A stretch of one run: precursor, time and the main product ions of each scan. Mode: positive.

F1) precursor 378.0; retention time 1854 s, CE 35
[310.0, 100%]

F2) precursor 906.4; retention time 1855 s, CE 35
[327.0, 16%]
[431.3, 20%]
[443.1, 16%]
[465.3, 14%]
[483.4, 18%]
[511.5, 16%]
[583.4, 19%]
[645.1, 23%]
[663.1, 22%]
[691.1, 15%]
[708.9, 21%]
[725.4, 25%]
[727.4, 27%]
[743.2, 55%]
[744.4, 34%]
[745.2, 46%]
[774.4, 13%]
[799.2, 13%]
[810.6, 19%]
[815.4, 15%]
[824.9, 15%]
[853.1, 29%]
[861.2, 63%]
[862.3, 66%]
[863.5, 14%]
[870.7, 35%]
[887.3, 78%]
[888.3, 100%]

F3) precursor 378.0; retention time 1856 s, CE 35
[310.0, 100%]

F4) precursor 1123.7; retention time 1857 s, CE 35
[994.6, 7%]
[1037.6, 4%]
[1065.7, 100%]
[1066.7, 4%]
[1095.7, 3%]
[1105.7, 23%]

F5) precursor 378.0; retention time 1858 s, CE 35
[310.0, 100%]

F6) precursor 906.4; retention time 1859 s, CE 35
[315.2, 14%]
[447.1, 12%]
[461.3, 14%]
[501.0, 27%]
[553.6, 27%]
[583.3, 19%]
[663.1, 12%]
[709.0, 18%]
[743.5, 26%]
[744.2, 32%]
[745.4, 65%]
[746.1, 15%]
[796.6, 16%]
[816.1, 17%]
[818.0, 21%]
[824.8, 13%]
[829.4, 13%]
[852.9, 28%]
[857.0, 16%]
[859.8, 17%]
[861.5, 43%]
[862.2, 85%]
[869.7, 13%]
[870.7, 18%]
[871.4, 23%]
[874.3, 14%]
[878.2, 26%]
[888.0, 100%]

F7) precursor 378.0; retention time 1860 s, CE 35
[310.0, 100%]

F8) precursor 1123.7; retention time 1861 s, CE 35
[863.4, 3%]
[994.6, 7%]
[1037.6, 4%]
[1065.6, 100%]
[1066.7, 3%]
[1095.7, 3%]
[1105.7, 24%]

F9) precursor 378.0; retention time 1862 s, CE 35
[310.0, 100%]

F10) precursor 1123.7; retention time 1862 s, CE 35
[863.6, 2%]
[994.6, 7%]
[1037.6, 4%]
[1065.6, 100%]
[1066.6, 3%]
[1095.7, 3%]
[1105.6, 23%]

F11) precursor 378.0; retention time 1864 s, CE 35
[310.0, 100%]

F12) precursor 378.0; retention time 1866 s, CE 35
[310.0, 100%]

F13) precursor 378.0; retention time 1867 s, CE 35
[310.0, 100%]

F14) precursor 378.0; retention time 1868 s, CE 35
[310.0, 100%]

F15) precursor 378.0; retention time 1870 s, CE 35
[310.0, 100%]

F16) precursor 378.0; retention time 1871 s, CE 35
[310.0, 100%]

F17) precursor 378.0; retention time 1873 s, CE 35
[310.0, 100%]

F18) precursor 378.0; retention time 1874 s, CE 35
[310.0, 100%]

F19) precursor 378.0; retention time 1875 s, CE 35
[310.0, 100%]

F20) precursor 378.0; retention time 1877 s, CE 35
[310.0, 100%]

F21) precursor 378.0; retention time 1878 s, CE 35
[310.0, 100%]

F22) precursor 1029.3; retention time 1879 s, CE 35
[315.2, 56%]
[371.1, 61%]
[563.1, 5%]
[619.1, 17%]
[737.2, 4%]
[781.1, 100%]
[943.2, 7%]
[985.2, 9%]
[1011.3, 2%]

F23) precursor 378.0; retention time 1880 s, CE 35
[309.9, 100%]

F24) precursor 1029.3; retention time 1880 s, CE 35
[315.1, 66%]
[371.1, 64%]
[563.1, 6%]
[619.2, 14%]
[737.2, 7%]
[781.1, 100%]
[867.1, 3%]
[943.1, 9%]
[985.2, 10%]
[1011.1, 3%]

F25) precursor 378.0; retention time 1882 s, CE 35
[310.0, 100%]

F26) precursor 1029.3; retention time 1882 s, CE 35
[315.1, 66%]
[371.1, 59%]
[563.1, 4%]
[619.1, 16%]
[737.2, 7%]
[781.1, 100%]
[943.2, 8%]
[985.1, 12%]
[1011.3, 3%]

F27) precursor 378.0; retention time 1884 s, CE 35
[310.0, 100%]

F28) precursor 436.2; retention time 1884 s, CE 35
[137.2, 3%]
[195.1, 4%]
[231.1, 3%]
[249.0, 40%]
[265.4, 2%]
[266.6, 6%]
[273.3, 3%]
[274.1, 5%]
[284.1, 6%]
[293.2, 18%]
[311.2, 2%]
[329.1, 4%]
[332.9, 3%]
[335.1, 5%]
[347.0, 19%]
[355.0, 4%]
[370.1, 2%]
[375.2, 100%]
[377.1, 25%]
[383.3, 3%]
[390.0, 5%]
[391.2, 3%]
[393.2, 10%]
[405.4, 3%]
[418.1, 12%]
[419.3, 13%]
[427.1, 3%]

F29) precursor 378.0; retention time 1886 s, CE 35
[310.0, 100%]

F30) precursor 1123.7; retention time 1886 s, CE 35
[863.5, 2%]
[994.6, 8%]
[1037.6, 4%]
[1065.6, 100%]
[1066.7, 3%]
[1095.7, 4%]
[1105.6, 25%]

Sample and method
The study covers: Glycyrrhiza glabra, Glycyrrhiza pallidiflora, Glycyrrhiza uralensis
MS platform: LTQ-FT (Thermo Fisher Scientific)
Sample: tissue: leaf; organism: Glycyrrhiza uralensis; isolate: KDRI2022_SE34_GU0001
Dataset: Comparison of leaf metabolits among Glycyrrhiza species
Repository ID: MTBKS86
